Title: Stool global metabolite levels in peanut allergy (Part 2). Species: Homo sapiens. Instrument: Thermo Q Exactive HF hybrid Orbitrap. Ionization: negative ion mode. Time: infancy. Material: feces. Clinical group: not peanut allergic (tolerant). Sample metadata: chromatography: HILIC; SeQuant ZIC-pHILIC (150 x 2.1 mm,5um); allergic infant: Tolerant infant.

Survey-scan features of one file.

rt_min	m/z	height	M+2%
7.97	303.1193	4.9e4	-
7.97	166.9567	4.7e4	-
7.97	233.1544	4.2e4	-
7.97	290.1365	4.0e4	-
7.97	182.0482	3.8e4	-
7.97	137.0521	3.7e4	-
7.99	80.0106	7.3e4	-
7.99	251.1152	7.2e4	-
7.99	244.0495	7.1e4	-
7.99	189.0875	6.8e4	-
7.99	145.0500	6.4e4	-
7.99	335.1156	6.1e4	-
7.99	159.0654	4.6e4	-
7.99	234.0437	3.9e4	-
8.02	163.0220	1.5e5	-
8.02	105.0184	1.2e5	-
8.02	91.0387	7.1e4	-
8.02	414.1334	6.5e4	-
8.02	88.0393	5.6e4	-
8.02	142.0502	5.1e4	-
8.02	323.1711	4.6e4	-
8.02	98.0237	4.3e4	-
8.02	71.0127	4.1e4	-
8.05	163.0990	1.2e5	-
8.05	152.0346	1.1e5	-
8.05	330.1668	1.1e5	-
8.05	231.0508	1.0e5	-
8.05	131.0837	9.4e4	-
8.05	187.0719	9.1e4	-
8.05	87.0076	6.8e4	-
8.05	278.1243	6.3e4	-
8.05	131.0340	5.8e4	-
8.05	131.0705	5.7e4	-
8.05	251.1117	5.0e4	-
8.05	414.1993	4.0e4	-
8.05	300.0936	3.8e4	-
8.05	130.0326	3.8e4	-
8.05	165.0299	3.7e4	-
8.05	182.0488	3.6e4	-
8.05	164.5792	3.6e4	-
8.05	131.1173	3.6e4	-
8.07	199.0971	1.8e5	-
8.07	193.0712	1.6e5	-
8.07	191.0192	1.4e5	-
8.07	173.0924	1.4e5	-
8.07	144.0295	1.4e5	-
8.07	144.0784	1.3e5	-
8.07	90.9702	1.0e5	-
8.07	185.0561	9.1e4	-
8.07	165.0551	8.7e4	-
8.07	389.1243	7.6e4	-
8.07	99.0441	7.0e4	-
8.07	192.0331	6.2e4	-
8.07	150.0554	4.6e4	-
8.07	114.9353	4.5e4	-
8.07	130.1018	4.1e4	-
8.07	128.0711	4.0e4	-
8.07	130.0331	4.0e4	-
8.07	131.1166	3.9e4	-
8.07	511.1469	3.7e4	-
8.07	131.0630	3.6e4	-
8.10	289.1657	2.3e5	-
8.10	503.1613	9.1e4	-
8.10	264.0875	7.6e4	-
8.10	90.0268	7.0e4	-
8.10	103.9978	5.3e4	-
8.10	132.0932	5.2e4	-
8.10	92.0203	4.6e4	-
8.10	139.0062	4.1e4	-
8.10	125.8994	3.8e4	-
8.12	165.0763	1.9e5	-
8.12	338.9784	1.7e5	-
8.12	171.1385	1.1e5	-
8.12	91.0388	9.4e4	-
8.12	98.0237	5.7e4	-
8.12	439.0180	4.8e4	-
8.12	194.0573	4.2e4	-
8.12	228.9717	3.5e4	-
8.15	111.0078	1.3e5	-
8.15	229.1079	7.3e4	-
8.15	215.0559	6.6e4	-
8.15	247.1085	5.2e4	-
8.15	80.9641	4.6e4	-
8.15	114.0550	4.0e4	-
8.15	158.0453	4.0e4	-
8.15	369.1039	3.6e4	-
8.18	203.0557	2.3e5	-
8.18	103.0391	1.8e5	-
8.18	181.0066	1.4e5	-
8.18	701.1761	1.4e5	-
8.18	136.0478	1.2e5	-
8.18	116.0708	9.1e4	-
8.18	215.8372	8.1e4	-
8.18	334.1044	7.8e4	-
8.18	95.9792	7.3e4	-
8.18	587.1841	6.7e4	-
8.18	120.0375	6.5e4	-
8.18	117.0549	6.5e4	-
8.18	131.0342	6.0e4	-
8.18	454.6159	5.5e4	-
